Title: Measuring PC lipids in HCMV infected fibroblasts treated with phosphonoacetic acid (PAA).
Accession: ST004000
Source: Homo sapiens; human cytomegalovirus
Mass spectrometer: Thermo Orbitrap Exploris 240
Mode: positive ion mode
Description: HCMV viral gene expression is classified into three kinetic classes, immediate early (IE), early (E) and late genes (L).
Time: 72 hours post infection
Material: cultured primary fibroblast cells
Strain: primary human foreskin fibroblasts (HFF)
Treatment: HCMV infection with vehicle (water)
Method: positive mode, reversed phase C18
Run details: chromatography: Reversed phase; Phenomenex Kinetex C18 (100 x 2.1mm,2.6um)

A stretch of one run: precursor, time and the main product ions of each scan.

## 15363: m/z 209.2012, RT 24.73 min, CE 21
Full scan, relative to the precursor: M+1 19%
| mass/charge | norm. int. |
| --- | --- |
| 209.2011 | 999 |
| 99.8654 | 19 |
| 149.0235 | 19 |
| 54.0568 | 18 |

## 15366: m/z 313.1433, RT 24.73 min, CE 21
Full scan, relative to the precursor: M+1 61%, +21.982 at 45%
| mass/charge | norm. int. |
| --- | --- |
| 75.4510 | 999 |
| 199.3768 | 913 |
| 66.1949 | 843 |
| 172.5744 | 771 |
| 207.1747 | 751 |
| 179.0125 | 733 |
| 107.5715 | 729 |
| 79.3411 | 701 |
| 153.0232 | 696 |
| 146.3909 | 681 |

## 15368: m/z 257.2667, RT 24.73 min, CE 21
| mass/charge | norm. int. |
| --- | --- |
| 257.2670 | 999 |
| 203.0850 | 658 |
| 224.8702 | 77 |
| 195.0122 | 74 |
| 110.9829 | 73 |
| 212.2180 | 71 |
| 113.0482 | 69 |
| 69.9743 | 65 |
| 112.0072 | 59 |

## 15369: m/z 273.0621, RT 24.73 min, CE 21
| mass/charge | norm. int. |
| --- | --- |
| 203.0853 | 999 |
| 134.9989 | 160 |
| 62.9136 | 158 |
| 254.9750 | 124 |
| 66.9278 | 123 |

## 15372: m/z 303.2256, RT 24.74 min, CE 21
| mass/charge | norm. int. |
| --- | --- |
| 203.0852 | 999 |
| 102.1279 | 462 |
| 186.8609 | 154 |
| 100.2164 | 152 |
| 69.6482 | 132 |
| 51.2245 | 131 |
| 72.3682 | 117 |

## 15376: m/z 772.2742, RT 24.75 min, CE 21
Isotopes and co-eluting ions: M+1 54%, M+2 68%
| mass/charge | norm. int. |
| --- | --- |
| 202.0656 | 999 |
| 772.2711 | 984 |
| 227.9232 | 610 |
| 196.1797 | 510 |
| 353.8150 | 483 |
| 733.3157 | 476 |
| 507.1073 | 468 |
| 147.9983 | 461 |

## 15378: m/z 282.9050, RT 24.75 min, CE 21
| mass/charge | norm. int. |
| --- | --- |
| 282.9045 | 999 |
| 61.9659 | 968 |

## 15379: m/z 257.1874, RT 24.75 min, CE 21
| mass/charge | norm. int. |
| --- | --- |
| 257.1880 | 999 |
| 65.9527 | 106 |
| 51.9086 | 105 |
| 102.0265 | 101 |

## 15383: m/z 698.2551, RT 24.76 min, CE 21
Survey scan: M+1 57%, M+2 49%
| mass/charge | norm. int. |
| --- | --- |
| 203.0849 | 999 |
| 698.2524 | 781 |
| 221.0839 | 243 |
| 225.0427 | 234 |
| 295.1032 | 210 |
| 369.1221 | 196 |
| 239.0944 | 186 |
| 281.0519 | 148 |
| 174.0498 | 134 |
| 311.1057 | 131 |

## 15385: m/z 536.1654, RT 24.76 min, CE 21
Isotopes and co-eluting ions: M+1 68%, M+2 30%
| mass/charge | norm. int. |
| --- | --- |
| 203.0853 | 999 |
| 536.1645 | 253 |
| 299.0602 | 198 |
| 341.8397 | 131 |
| 452.5042 | 117 |
| 459.1317 | 102 |
| 90.8879 | 101 |

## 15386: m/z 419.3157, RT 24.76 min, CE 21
| mass/charge | norm. int. |
| --- | --- |
| 60.8228 | 999 |
| 76.4287 | 985 |
| 91.0009 | 940 |
| 93.1595 | 907 |
| 51.6586 | 894 |
| 78.5615 | 890 |
| 130.6438 | 878 |
| 63.6261 | 863 |
| 99.1601 | 843 |
| 78.5297 | 755 |

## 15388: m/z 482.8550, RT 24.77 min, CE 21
| mass/charge | norm. int. |
| --- | --- |
| 203.0854 | 999 |
| 202.0656 | 260 |
| 164.9225 | 193 |
| 118.1068 | 182 |
| 80.9480 | 169 |
| 57.0816 | 163 |
| 130.0613 | 161 |
| 261.3246 | 157 |
| 156.8226 | 149 |
| 203.8301 | 143 |

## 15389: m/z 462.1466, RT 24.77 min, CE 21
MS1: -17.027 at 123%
| mass/charge | norm. int. |
| --- | --- |
| 55.2580 | 999 |
| 189.3964 | 980 |
| 96.1957 | 907 |
| 147.4621 | 904 |
| 122.5091 | 857 |
| 157.3816 | 855 |
| 285.3868 | 844 |
| 59.4433 | 835 |
| 53.9477 | 745 |
| 97.4642 | 739 |

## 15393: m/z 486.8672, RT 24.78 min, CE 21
| mass/charge | norm. int. |
| --- | --- |
| 202.0657 | 999 |
| 486.8688 | 958 |
| 478.5556 | 699 |

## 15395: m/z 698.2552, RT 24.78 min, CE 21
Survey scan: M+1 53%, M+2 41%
| mass/charge | norm. int. |
| --- | --- |
| 160.0946 | 999 |
| 617.8477 | 973 |
| 580.5230 | 904 |
| 206.1473 | 899 |
| 393.0610 | 898 |
| 603.6730 | 889 |
| 193.1357 | 887 |
| 370.0000 | 793 |
| 129.9347 | 789 |
| 592.6394 | 776 |

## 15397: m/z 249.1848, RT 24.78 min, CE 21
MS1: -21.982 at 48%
| mass/charge | norm. int. |
| --- | --- |
| 249.1842 | 999 |
| 202.0887 | 385 |
| 115.0023 | 222 |
| 60.0073 | 208 |
| 95.9215 | 206 |
| 202.8951 | 202 |
| 120.9067 | 196 |

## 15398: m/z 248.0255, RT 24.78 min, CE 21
| mass/charge | norm. int. |
| --- | --- |
| 248.0253 | 999 |
| 51.8482 | 144 |
| 111.7689 | 135 |
| 143.8243 | 130 |
| 122.3666 | 123 |
| 52.2447 | 117 |

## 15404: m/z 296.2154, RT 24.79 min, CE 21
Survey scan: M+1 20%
| mass/charge | norm. int. |
| --- | --- |
| 296.2154 | 999 |
| 207.1854 | 353 |
| 125.1074 | 189 |
| 90.9767 | 74 |
| 137.8776 | 55 |

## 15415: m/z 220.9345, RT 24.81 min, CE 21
| mass/charge | norm. int. |
| --- | --- |
| 90.9767 | 999 |
| 82.0497 | 254 |
| 212.1958 | 239 |

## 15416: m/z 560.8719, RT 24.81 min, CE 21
| mass/charge | norm. int. |
| --- | --- |
| 203.0855 | 999 |
| 424.8979 | 186 |
| 347.9030 | 175 |
| 288.9215 | 145 |
| 169.0980 | 131 |
| 110.9596 | 130 |
| 171.9443 | 122 |
| 182.0968 | 115 |

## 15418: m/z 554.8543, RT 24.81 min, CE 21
| mass/charge | norm. int. |
| --- | --- |
| 90.9493 | 999 |
| 210.1441 | 961 |
| 317.0764 | 957 |
| 418.8814 | 932 |
| 543.4105 | 889 |
| 309.9979 | 861 |
| 203.0706 | 809 |

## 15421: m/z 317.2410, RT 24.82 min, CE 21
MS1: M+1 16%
| mass/charge | norm. int. |
| --- | --- |
| 102.1279 | 999 |
| 299.1632 | 491 |
| 62.4986 | 435 |
| 222.3098 | 430 |
| 78.8044 | 390 |
| 110.4271 | 382 |
| 55.4728 | 374 |
| 50.7400 | 360 |
| 97.3001 | 350 |
| 55.8010 | 345 |

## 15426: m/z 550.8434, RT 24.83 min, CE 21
| mass/charge | norm. int. |
| --- | --- |
| 80.9481 | 999 |
| 487.4174 | 996 |
| 111.8422 | 761 |
| 147.8444 | 741 |
| 113.8652 | 708 |
| 203.0711 | 702 |
| 349.2636 | 702 |
| 59.0371 | 691 |
| 92.0539 | 680 |
| 325.7635 | 670 |

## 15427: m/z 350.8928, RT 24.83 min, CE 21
| mass/charge | norm. int. |
| --- | --- |
| 298.3713 | 999 |
| 60.5305 | 962 |
| 194.2555 | 939 |
| 52.6301 | 890 |
| 74.6591 | 878 |
| 116.5895 | 876 |
| 103.4689 | 867 |
| 213.4332 | 824 |
| 110.6727 | 821 |
| 80.4958 | 804 |

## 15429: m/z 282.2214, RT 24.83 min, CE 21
| mass/charge | norm. int. |
| --- | --- |
| 203.0849 | 999 |
| 282.2213 | 589 |
| 180.9330 | 175 |
| 111.8931 | 164 |
| 99.9482 | 147 |
| 112.1382 | 141 |
| 226.1014 | 138 |

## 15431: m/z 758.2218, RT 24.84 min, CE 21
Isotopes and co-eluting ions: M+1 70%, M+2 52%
| mass/charge | norm. int. |
| --- | --- |
| 758.2215 | 999 |
| 299.0619 | 370 |
| 359.0283 | 188 |
| 281.0510 | 150 |
| 355.0698 | 141 |
| 429.0890 | 116 |
| 415.0358 | 113 |
| 503.1065 | 102 |
| 221.0842 | 97 |
| 149.0448 | 81 |

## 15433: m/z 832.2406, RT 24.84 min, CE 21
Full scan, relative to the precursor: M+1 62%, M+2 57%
| mass/charge | norm. int. |
| --- | --- |
| 832.2400 | 999 |
| 355.0697 | 491 |
| 203.0859 | 326 |
| 221.0842 | 176 |
| 299.0618 | 147 |
| 281.0507 | 104 |
| 415.0356 | 88 |
| 239.0950 | 84 |
| 796.9282 | 58 |
| 277.2149 | 57 |

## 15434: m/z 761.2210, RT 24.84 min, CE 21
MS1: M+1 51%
| mass/charge | norm. int. |
| --- | --- |
| 761.2183 | 999 |
| 184.0733 | 390 |
| 299.0617 | 202 |
| 301.0591 | 106 |
| 568.6494 | 95 |
| 358.2927 | 94 |
| 357.0689 | 92 |
| 341.1180 | 90 |
| 737.0374 | 86 |
| 186.0879 | 83 |

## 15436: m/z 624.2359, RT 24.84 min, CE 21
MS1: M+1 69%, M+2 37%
| mass/charge | norm. int. |
| --- | --- |
| 624.2329 | 999 |
| 221.0851 | 696 |
| 239.0950 | 559 |
| 452.8943 | 475 |
| 495.2288 | 442 |
| 257.2293 | 397 |
| 80.0664 | 385 |

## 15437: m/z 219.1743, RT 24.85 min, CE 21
| mass/charge | norm. int. |
| --- | --- |
| 219.1742 | 999 |
| 161.8709 | 64 |
| 182.0539 | 58 |
| 57.8891 | 57 |

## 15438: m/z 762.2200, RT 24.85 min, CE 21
| mass/charge | norm. int. |
| --- | --- |
| 762.2181 | 999 |
| 184.0728 | 231 |
| 710.0092 | 186 |
| 301.0616 | 184 |
| 236.0595 | 177 |
| 355.0685 | 172 |
| 298.3730 | 169 |
| 442.2881 | 166 |
| 373.8159 | 164 |
| 178.9925 | 163 |

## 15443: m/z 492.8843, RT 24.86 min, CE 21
| mass/charge | norm. int. |
| --- | --- |
| 102.1276 | 999 |
| 203.0855 | 779 |
| 158.9641 | 377 |
| 492.8847 | 320 |
| 220.9345 | 147 |
| 398.3817 | 132 |
| 57.9913 | 129 |
| 89.8598 | 120 |

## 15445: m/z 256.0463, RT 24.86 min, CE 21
| mass/charge | norm. int. |
| --- | --- |
| 256.0459 | 999 |
| 194.0093 | 600 |
| 87.0466 | 72 |

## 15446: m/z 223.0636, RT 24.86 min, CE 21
| mass/charge | norm. int. |
| --- | --- |
| 223.0637 | 999 |
| 149.0234 | 343 |
| 202.0656 | 341 |
| 117.9664 | 195 |
| 148.1043 | 181 |
| 116.1330 | 173 |

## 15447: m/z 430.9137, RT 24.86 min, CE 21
| mass/charge | norm. int. |
| --- | --- |
| 158.9639 | 999 |
| 337.8130 | 403 |
| 91.0305 | 389 |
| 113.0853 | 338 |

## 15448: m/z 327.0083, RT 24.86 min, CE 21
| mass/charge | norm. int. |
| --- | --- |
| 63.0726 | 999 |
| 294.4075 | 958 |
| 52.1491 | 956 |
| 191.1373 | 871 |

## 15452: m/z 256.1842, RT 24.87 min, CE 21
| mass/charge | norm. int. |
| --- | --- |
| 256.1840 | 999 |
| 194.0094 | 118 |
| 59.9952 | 19 |
| 155.8359 | 18 |
| 51.9919 | 17 |
| 106.1017 | 16 |
| 113.0824 | 15 |
| 219.8731 | 14 |

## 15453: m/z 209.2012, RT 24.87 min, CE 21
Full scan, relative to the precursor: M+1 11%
| mass/charge | norm. int. |
| --- | --- |
| 209.2012 | 999 |
| 203.0858 | 91 |
| 149.0233 | 36 |
| 89.0037 | 17 |

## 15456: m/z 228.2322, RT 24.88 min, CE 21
| mass/charge | norm. int. |
| --- | --- |
| 228.2322 | 999 |
| 130.0979 | 56 |
| 77.9713 | 55 |
| 78.1119 | 55 |
| 156.8551 | 54 |
| 139.9851 | 51 |
| 123.1317 | 48 |

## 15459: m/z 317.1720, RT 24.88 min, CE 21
| mass/charge | norm. int. |
| --- | --- |
| 102.1279 | 999 |
| 317.1724 | 859 |
| 202.0656 | 494 |
| 184.7971 | 318 |

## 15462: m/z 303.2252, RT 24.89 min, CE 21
| mass/charge | norm. int. |
| --- | --- |
| 102.1277 | 999 |
| 231.9178 | 253 |
| 110.9071 | 246 |
| 52.0016 | 242 |
| 61.0335 | 239 |
| 159.1566 | 227 |

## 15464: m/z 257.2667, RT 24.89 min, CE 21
| mass/charge | norm. int. |
| --- | --- |
| 257.2672 | 999 |
| 195.0122 | 94 |
| 60.9681 | 94 |
| 90.0975 | 80 |
| 228.0507 | 79 |

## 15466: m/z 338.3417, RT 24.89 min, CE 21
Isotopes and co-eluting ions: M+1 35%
| mass/charge | norm. int. |
| --- | --- |
| 338.3417 | 999 |
| 202.0777 | 691 |
| 179.0148 | 143 |
| 125.8651 | 131 |
| 93.0108 | 124 |
| 55.0775 | 120 |
| 325.6543 | 118 |
| 139.9257 | 112 |

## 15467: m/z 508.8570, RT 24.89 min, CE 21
| mass/charge | norm. int. |
| --- | --- |
| 202.0780 | 999 |
| 203.0851 | 343 |
| 387.8568 | 256 |
| 425.0829 | 255 |
| 89.8757 | 227 |
| 240.2760 | 225 |
| 107.1005 | 222 |

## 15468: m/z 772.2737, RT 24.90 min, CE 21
| mass/charge | norm. int. |
| --- | --- |
| 202.0777 | 999 |
| 772.2756 | 351 |
| 381.2304 | 282 |
| 530.3442 | 275 |
| 525.8321 | 246 |
| 664.2440 | 204 |
| 184.0739 | 201 |
| 180.1028 | 197 |

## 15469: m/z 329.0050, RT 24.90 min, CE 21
| mass/charge | norm. int. |
| --- | --- |
| 205.2360 | 999 |
| 202.9307 | 984 |
| 177.8899 | 966 |
| 112.0190 | 933 |
| 177.9838 | 873 |
| 203.0846 | 862 |
| 126.0253 | 859 |

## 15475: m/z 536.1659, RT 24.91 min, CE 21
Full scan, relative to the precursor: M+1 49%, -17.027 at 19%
| mass/charge | norm. int. |
| --- | --- |
| 202.0777 | 999 |
| 299.0613 | 455 |
| 536.1638 | 455 |
| 281.0504 | 261 |
| 415.0370 | 214 |
| 203.0829 | 202 |
| 253.0159 | 178 |
| 523.9794 | 177 |
| 517.1454 | 170 |
| 355.1681 | 163 |

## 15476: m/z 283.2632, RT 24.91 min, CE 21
| mass/charge | norm. int. |
| --- | --- |
| 202.0776 | 999 |
| 283.2631 | 229 |
| 89.0598 | 210 |
| 72.9020 | 208 |
| 203.0840 | 203 |
| 259.8244 | 199 |

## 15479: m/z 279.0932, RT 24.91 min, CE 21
| mass/charge | norm. int. |
| --- | --- |
| 149.0233 | 999 |
| 202.0778 | 789 |
| 279.0924 | 744 |
| 167.0336 | 230 |
| 80.9477 | 187 |
| 176.0374 | 125 |
| 263.0161 | 123 |

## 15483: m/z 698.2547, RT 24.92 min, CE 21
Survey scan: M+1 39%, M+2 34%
| mass/charge | norm. int. |
| --- | --- |
| 698.2542 | 999 |
| 202.0773 | 831 |
| 295.1028 | 345 |
| 239.0950 | 343 |
| 221.0842 | 317 |
| 367.1930 | 177 |
| 203.0842 | 174 |
| 471.3224 | 158 |
| 154.9262 | 156 |
| 391.6646 | 144 |

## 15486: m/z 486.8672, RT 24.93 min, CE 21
| mass/charge | norm. int. |
| --- | --- |
| 202.0774 | 999 |
| 486.8648 | 265 |
| 462.5347 | 188 |
| 328.3925 | 187 |
| 203.0847 | 171 |
| 58.9166 | 169 |
| 230.1011 | 169 |
| 87.9100 | 167 |
| 295.0157 | 167 |
| 71.9848 | 163 |

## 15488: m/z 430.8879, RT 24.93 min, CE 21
| mass/charge | norm. int. |
| --- | --- |
| 202.0773 | 999 |
| 158.9640 | 602 |
| 203.0843 | 263 |
| 220.9948 | 255 |
| 342.6915 | 250 |
| 98.9842 | 249 |
| 208.9529 | 248 |
| 231.7988 | 228 |
| 294.9983 | 223 |
| 71.0297 | 206 |

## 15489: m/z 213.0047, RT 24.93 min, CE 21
| mass/charge | norm. int. |
| --- | --- |
| 202.0779 | 999 |
| 140.1431 | 283 |
| 203.0837 | 212 |
| 47.9793 | 182 |
| 79.9936 | 163 |
| 159.8736 | 155 |

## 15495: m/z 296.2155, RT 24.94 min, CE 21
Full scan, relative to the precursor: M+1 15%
| mass/charge | norm. int. |
| --- | --- |
| 296.2155 | 999 |
| 207.1854 | 381 |
| 203.0861 | 369 |
| 125.1074 | 168 |
| 90.9766 | 80 |
| 63.9446 | 61 |
| 221.1178 | 61 |
| 56.9329 | 56 |
| 153.1506 | 51 |
| 234.2486 | 51 |

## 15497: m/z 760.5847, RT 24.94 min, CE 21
| mass/charge | norm. int. |
| --- | --- |
| 203.0854 | 999 |
| 299.0630 | 583 |
| 301.0595 | 474 |
| 300.0624 | 460 |
| 281.0515 | 419 |
| 149.0453 | 379 |
| 184.0737 | 327 |
| 361.0260 | 307 |
| 429.0894 | 305 |
| 760.5875 | 302 |

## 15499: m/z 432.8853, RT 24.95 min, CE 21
| mass/charge | norm. int. |
| --- | --- |
| 432.8877 | 999 |
| 55.7471 | 735 |
| 114.5535 | 696 |
| 66.5818 | 691 |
| 127.2516 | 657 |

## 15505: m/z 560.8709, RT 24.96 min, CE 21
| mass/charge | norm. int. |
| --- | --- |
| 203.0856 | 999 |
| 158.9644 | 336 |
| 280.8886 | 201 |
| 213.9751 | 183 |
| 288.9214 | 173 |
| 408.3268 | 170 |
| 454.8211 | 166 |
| 403.3146 | 164 |
| 475.1582 | 162 |
| 150.9193 | 160 |

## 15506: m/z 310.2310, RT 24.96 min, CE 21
| mass/charge | norm. int. |
| --- | --- |
| 310.2318 | 999 |
| 203.0856 | 902 |
| 207.1856 | 545 |
| 125.1073 | 259 |
| 260.7475 | 166 |
| 78.8778 | 152 |
| 212.2423 | 144 |
| 287.9334 | 138 |

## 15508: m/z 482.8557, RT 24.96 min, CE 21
| mass/charge | norm. int. |
| --- | --- |
| 203.0857 | 999 |
| 310.0645 | 202 |
| 350.3345 | 194 |
| 232.1897 | 187 |
| 246.7813 | 172 |
| 293.8674 | 171 |
| 89.9649 | 170 |
| 192.1762 | 168 |
| 387.8172 | 168 |

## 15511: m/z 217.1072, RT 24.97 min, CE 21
| mass/charge | norm. int. |
| --- | --- |
| 217.1072 | 999 |
| 155.0702 | 234 |
| 173.0810 | 133 |
| 99.9274 | 57 |

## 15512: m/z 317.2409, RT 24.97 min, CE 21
| mass/charge | norm. int. |
| --- | --- |
| 102.1276 | 999 |
| 86.9833 | 219 |
| 107.0665 | 213 |
| 129.9757 | 195 |
| 273.2251 | 194 |

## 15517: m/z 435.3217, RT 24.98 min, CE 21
| mass/charge | norm. int. |
| --- | --- |
| 166.2054 | 999 |
| 243.9727 | 984 |
| 58.9328 | 944 |
| 407.0320 | 899 |
| 55.8985 | 866 |
| 58.0468 | 837 |
| 157.1815 | 836 |
| 92.9048 | 823 |

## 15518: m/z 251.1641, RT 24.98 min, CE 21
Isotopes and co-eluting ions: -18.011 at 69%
| mass/charge | norm. int. |
| --- | --- |
| 203.0853 | 999 |
| 251.1640 | 870 |
| 223.0750 | 365 |
| 98.9843 | 331 |
| 123.9467 | 192 |
| 69.9517 | 178 |

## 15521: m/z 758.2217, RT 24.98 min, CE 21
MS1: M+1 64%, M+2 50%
| mass/charge | norm. int. |
| --- | --- |
| 758.2216 | 999 |
| 299.0616 | 350 |
| 359.0289 | 214 |
| 415.0372 | 158 |
| 355.0695 | 142 |
| 503.1049 | 124 |
| 429.0889 | 115 |
| 281.0515 | 113 |
| 239.0954 | 76 |
| 225.0428 | 70 |

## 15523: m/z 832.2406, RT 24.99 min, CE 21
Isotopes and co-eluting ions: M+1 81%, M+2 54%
| mass/charge | norm. int. |
| --- | --- |
| 832.2400 | 999 |
| 355.0695 | 626 |
| 299.0613 | 177 |
| 221.0847 | 167 |
| 415.0359 | 116 |
| 149.0449 | 98 |
| 355.0954 | 93 |
| 429.0892 | 81 |
| 281.0508 | 74 |
| 426.7770 | 68 |

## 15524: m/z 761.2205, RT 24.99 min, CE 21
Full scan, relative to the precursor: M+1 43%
| mass/charge | norm. int. |
| --- | --- |
| 761.2216 | 999 |
| 184.0735 | 336 |
| 411.9776 | 87 |
| 666.2610 | 84 |
| 467.4573 | 82 |
| 296.8070 | 82 |
| 633.4272 | 81 |
| 208.8040 | 80 |
| 302.0597 | 80 |
| 258.8122 | 80 |

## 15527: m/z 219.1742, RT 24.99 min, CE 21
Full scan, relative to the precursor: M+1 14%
| mass/charge | norm. int. |
| --- | --- |
| 219.1740 | 999 |
| 88.9902 | 54 |
| 66.9927 | 51 |

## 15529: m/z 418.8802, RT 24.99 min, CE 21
| mass/charge | norm. int. |
| --- | --- |
| 203.0853 | 999 |
| 418.8802 | 227 |
| 127.0999 | 172 |
| 182.8475 | 166 |
| 360.1133 | 163 |
| 326.7424 | 159 |

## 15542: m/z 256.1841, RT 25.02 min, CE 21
| mass/charge | norm. int. |
| --- | --- |
| 256.1841 | 999 |
| 194.0094 | 170 |
| 203.0854 | 115 |
| 55.0400 | 22 |
| 64.0226 | 16 |
| 75.0786 | 16 |
| 74.9430 | 15 |

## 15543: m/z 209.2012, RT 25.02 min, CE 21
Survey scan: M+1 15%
| mass/charge | norm. int. |
| --- | --- |
| 209.2011 | 999 |
| 127.0917 | 19 |
| 167.8628 | 19 |
| 58.0856 | 18 |

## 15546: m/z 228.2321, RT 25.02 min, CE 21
| mass/charge | norm. int. |
| --- | --- |
| 228.2323 | 999 |
| 203.0852 | 377 |
| 202.0656 | 123 |
| 109.0386 | 72 |
| 218.1968 | 67 |
| 110.0920 | 62 |
| 115.8602 | 59 |

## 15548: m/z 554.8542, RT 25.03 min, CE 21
| mass/charge | norm. int. |
| --- | --- |
| 203.0850 | 999 |
| 69.0049 | 180 |
| 59.9892 | 153 |
| 74.0046 | 140 |
| 180.8335 | 140 |

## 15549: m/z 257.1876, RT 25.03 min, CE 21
| mass/charge | norm. int. |
| --- | --- |
| 257.1874 | 999 |
| 202.0656 | 145 |
| 186.2200 | 108 |
| 149.8421 | 93 |
| 52.0316 | 85 |

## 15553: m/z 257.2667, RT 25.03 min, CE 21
| mass/charge | norm. int. |
| --- | --- |
| 257.2669 | 999 |
| 67.0854 | 80 |
| 126.1040 | 64 |
| 76.9119 | 63 |

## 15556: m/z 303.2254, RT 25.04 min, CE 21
| mass/charge | norm. int. |
| --- | --- |
| 102.1279 | 999 |
| 230.1874 | 423 |
| 88.9450 | 409 |
| 297.3102 | 377 |
| 277.2852 | 365 |
| 132.0553 | 332 |
| 220.9555 | 331 |

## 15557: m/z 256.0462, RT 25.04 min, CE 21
| mass/charge | norm. int. |
| --- | --- |
| 256.0461 | 999 |
| 194.0096 | 524 |
| 203.0853 | 403 |
| 222.7599 | 76 |
| 243.7247 | 71 |
| 102.0916 | 67 |
| 73.0574 | 64 |

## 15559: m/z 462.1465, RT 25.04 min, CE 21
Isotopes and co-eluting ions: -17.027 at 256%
| mass/charge | norm. int. |
| --- | --- |
| 143.7873 | 999 |
| 111.1143 | 874 |
| 181.8303 | 869 |
| 172.5320 | 864 |
| 234.3542 | 861 |
| 253.1608 | 824 |
| 64.7086 | 822 |
| 264.4636 | 822 |
| 108.2769 | 779 |
| 112.5499 | 760 |

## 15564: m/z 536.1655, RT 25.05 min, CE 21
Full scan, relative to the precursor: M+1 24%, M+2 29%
| mass/charge | norm. int. |
| --- | --- |
| 203.0853 | 999 |
| 536.1639 | 349 |
| 299.0613 | 192 |
| 82.0866 | 148 |
| 155.0701 | 144 |

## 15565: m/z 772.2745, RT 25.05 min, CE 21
| mass/charge | norm. int. |
| --- | --- |
| 772.2734 | 999 |
| 156.7995 | 374 |
| 515.6945 | 370 |
| 625.8097 | 354 |
| 586.3925 | 353 |
| 691.9459 | 334 |
| 197.1325 | 330 |
| 86.9214 | 326 |

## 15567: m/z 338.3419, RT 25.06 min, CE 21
| mass/charge | norm. int. |
| --- | --- |
| 338.3409 | 999 |
| 203.0857 | 820 |
| 83.1155 | 193 |
| 67.8865 | 177 |
| 169.0511 | 170 |
| 189.8231 | 152 |
| 73.9900 | 148 |

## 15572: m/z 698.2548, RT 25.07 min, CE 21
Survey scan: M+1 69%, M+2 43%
| mass/charge | norm. int. |
| --- | --- |
| 698.2576 | 999 |
| 295.1037 | 506 |
| 221.0846 | 422 |
| 239.0953 | 338 |
| 369.1215 | 318 |
| 225.0430 | 281 |
| 299.0620 | 265 |
| 673.4615 | 213 |
| 654.3140 | 182 |
| 350.2155 | 176 |

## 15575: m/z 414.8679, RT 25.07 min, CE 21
| mass/charge | norm. int. |
| --- | --- |
| 202.0658 | 999 |
| 80.9480 | 707 |
| 72.9357 | 563 |
| 154.9162 | 530 |
| 331.7592 | 522 |
| 55.0596 | 513 |
| 262.0518 | 501 |
| 58.0023 | 487 |
| 271.3180 | 486 |

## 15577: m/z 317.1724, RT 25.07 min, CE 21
| mass/charge | norm. int. |
| --- | --- |
| 203.0857 | 999 |
| 102.1277 | 666 |
| 317.1734 | 438 |
| 231.0377 | 206 |
| 186.1632 | 198 |
| 89.1027 | 194 |
| 163.1139 | 184 |

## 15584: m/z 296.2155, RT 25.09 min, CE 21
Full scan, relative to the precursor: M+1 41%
| mass/charge | norm. int. |
| --- | --- |
| 296.2151 | 999 |
| 207.1855 | 335 |
| 125.1074 | 194 |
| 90.9766 | 137 |
| 84.0177 | 55 |

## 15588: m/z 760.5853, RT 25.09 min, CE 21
| mass/charge | norm. int. |
| --- | --- |
| 203.0857 | 999 |
| 299.0619 | 795 |
| 760.5818 | 686 |
| 184.0737 | 575 |
| 300.0616 | 568 |
| 431.0862 | 542 |
| 355.0706 | 497 |
| 505.1057 | 475 |
| 359.0279 | 435 |
| 281.0504 | 346 |

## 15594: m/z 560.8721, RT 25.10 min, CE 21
| mass/charge | norm. int. |
| --- | --- |
| 158.9640 | 999 |
| 164.1479 | 634 |
| 286.1801 | 629 |
| 395.9771 | 579 |
| 215.8121 | 569 |
| 62.0069 | 530 |

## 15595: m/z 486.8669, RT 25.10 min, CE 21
| mass/charge | norm. int. |
| --- | --- |
| 202.0774 | 999 |
| 233.9345 | 182 |
| 79.9291 | 177 |
| 203.0845 | 158 |
| 208.0881 | 148 |

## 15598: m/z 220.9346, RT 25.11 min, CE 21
| mass/charge | norm. int. |
| --- | --- |
| 202.0776 | 999 |
| 90.9766 | 532 |
| 220.9354 | 165 |
| 70.0041 | 128 |
| 142.8762 | 120 |

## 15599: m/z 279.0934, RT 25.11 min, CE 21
| mass/charge | norm. int. |
| --- | --- |
| 149.0233 | 999 |
| 279.0934 | 732 |
| 202.0775 | 656 |
| 80.9480 | 286 |
| 167.0337 | 121 |
| 232.2885 | 119 |
| 105.8587 | 115 |
| 63.0421 | 110 |
| 103.0373 | 104 |
| 203.0812 | 99 |

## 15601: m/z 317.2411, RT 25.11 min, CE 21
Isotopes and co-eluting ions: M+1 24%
| mass/charge | norm. int. |
| --- | --- |
| 202.0781 | 999 |
| 102.1277 | 829 |
| 203.0813 | 251 |
| 239.1079 | 186 |
| 67.8840 | 178 |

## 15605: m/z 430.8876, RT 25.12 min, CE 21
| mass/charge | norm. int. |
| --- | --- |
| 202.0778 | 999 |
| 158.9640 | 628 |
| 430.8871 | 313 |
| 272.1738 | 150 |
| 158.9735 | 148 |
| 203.0667 | 148 |
| 98.9842 | 141 |
| 69.9592 | 133 |

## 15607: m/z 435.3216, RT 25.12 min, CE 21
| mass/charge | norm. int. |
| --- | --- |
| 202.0775 | 999 |
| 203.0851 | 361 |
| 63.9310 | 239 |
| 77.1051 | 206 |
| 100.9403 | 196 |
| 153.8256 | 184 |
| 146.0107 | 175 |

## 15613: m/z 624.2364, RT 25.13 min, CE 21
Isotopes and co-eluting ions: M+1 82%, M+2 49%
| mass/charge | norm. int. |
| --- | --- |
| 202.0779 | 999 |
| 624.2358 | 445 |
| 295.1044 | 229 |
| 221.0844 | 208 |
| 239.0950 | 158 |
| 81.9882 | 139 |
| 517.1034 | 137 |
| 485.0533 | 136 |
| 141.9304 | 132 |
| 155.1883 | 123 |

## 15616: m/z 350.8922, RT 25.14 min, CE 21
| mass/charge | norm. int. |
| --- | --- |
| 202.0777 | 999 |
| 350.8928 | 304 |
| 68.9558 | 150 |
| 168.0759 | 139 |
| 75.1029 | 128 |

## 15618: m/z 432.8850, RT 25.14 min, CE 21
| mass/charge | norm. int. |
| --- | --- |
| 202.0771 | 999 |
| 57.9130 | 241 |
| 381.8920 | 176 |
| 249.9966 | 172 |
| 234.8416 | 166 |

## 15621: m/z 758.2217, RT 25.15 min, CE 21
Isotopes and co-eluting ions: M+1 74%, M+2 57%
| mass/charge | norm. int. |
| --- | --- |
| 758.2214 | 999 |
| 299.0615 | 303 |
| 359.0292 | 190 |
| 415.0365 | 156 |
| 429.0885 | 139 |
| 355.0706 | 134 |
| 503.1079 | 111 |
| 281.0518 | 97 |
| 221.0854 | 60 |
| 239.0950 | 57 |

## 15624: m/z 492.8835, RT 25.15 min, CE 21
| mass/charge | norm. int. |
| --- | --- |
| 102.1277 | 999 |
| 158.9641 | 824 |
| 492.8844 | 469 |
| 356.9095 | 306 |
| 111.8443 | 218 |
| 219.1046 | 208 |
| 402.3926 | 206 |
| 400.1767 | 197 |

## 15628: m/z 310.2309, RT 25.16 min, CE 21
| mass/charge | norm. int. |
| --- | --- |
| 203.0849 | 999 |
| 310.2317 | 384 |
| 207.1858 | 225 |
| 247.7454 | 86 |
| 303.8939 | 82 |
| 161.2027 | 74 |

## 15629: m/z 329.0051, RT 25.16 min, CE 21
| mass/charge | norm. int. |
| --- | --- |
| 235.0197 | 999 |
| 256.0364 | 937 |
| 110.9443 | 913 |
| 63.0102 | 894 |
| 146.0324 | 885 |
| 286.2161 | 863 |
| 66.9604 | 862 |
| 212.0234 | 860 |
| 121.1496 | 772 |

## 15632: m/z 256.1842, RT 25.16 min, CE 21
| mass/charge | norm. int. |
| --- | --- |
| 256.1841 | 999 |
| 203.0854 | 160 |
| 194.0092 | 117 |
| 125.1075 | 21 |
| 247.9163 | 20 |
| 69.0174 | 19 |
| 190.1259 | 18 |
| 62.0341 | 15 |
| 59.9477 | 15 |
